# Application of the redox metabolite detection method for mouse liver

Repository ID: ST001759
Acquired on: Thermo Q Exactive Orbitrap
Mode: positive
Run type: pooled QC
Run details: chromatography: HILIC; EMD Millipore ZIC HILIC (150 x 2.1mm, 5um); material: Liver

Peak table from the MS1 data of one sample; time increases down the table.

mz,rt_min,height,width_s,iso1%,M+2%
456.404,2.00,1.9e5,10,-,-
482.420,2.00,1.3e5,16,-,-
235.169,2.00,1.1e5,10,-,-
205.086,2.00,1.0e5,10,-,-
550.387,2.02,2.4e5,12,-,-
570.353,2.02,2.2e5,13,-,-
526.313,2.02,1.5e5,13,-,-
418.316,2.02,1.3e5,12,-,-
555.293,2.02,1.2e5,10,-,-
444.331,2.02,1.1e5,19,-,-
372.065,2.02,8.7e4,6,-,-
603.292,2.05,1.6e5,7,-,-
434.083,2.05,1.0e5,9,-,-
78.174,2.05,8.4e4,13,-,-
78.173,2.05,8.2e4,13,-,-
452.372,2.07,2.1e5,12,-,-
211.180,2.07,1.1e5,13,-,-
115.112,2.07,1.1e5,10,-,-
482.293,2.10,2.2e5,10,-,-
785.648,2.10,2.0e5,30,-,-
517.330,2.10,1.5e5,7,-,-
219.122,2.10,1.4e5,6,-,-
508.339,2.12,1.9e5,6,-,-
309.227,2.12,1.8e5,7,-,-
251.185,2.12,1.6e5,110,-,-
613.350,2.15,2.5e5,12,-,-
254.075,2.15,2.4e5,9,-,-
482.360,2.15,2.1e5,13,-,-
452.277,2.15,1.7e5,19,-,-
89.842,2.15,1.2e5,15,-,-
128.062,2.17,2.4e5,16,-,-
239.998,2.17,1.8e5,13,-,-
83.060,2.17,1.6e5,19,-,-
548.371,2.17,1.2e5,18,-,-
468.308,2.20,2.0e5,13,-,-
240.196,2.20,1.9e5,12,-,-
442.352,2.20,1.3e5,10,-,-
249.115,2.22,2.1e5,12,-,-
731.605,2.22,1.9e5,31,-,-
165.028,2.22,1.8e5,13,-,-
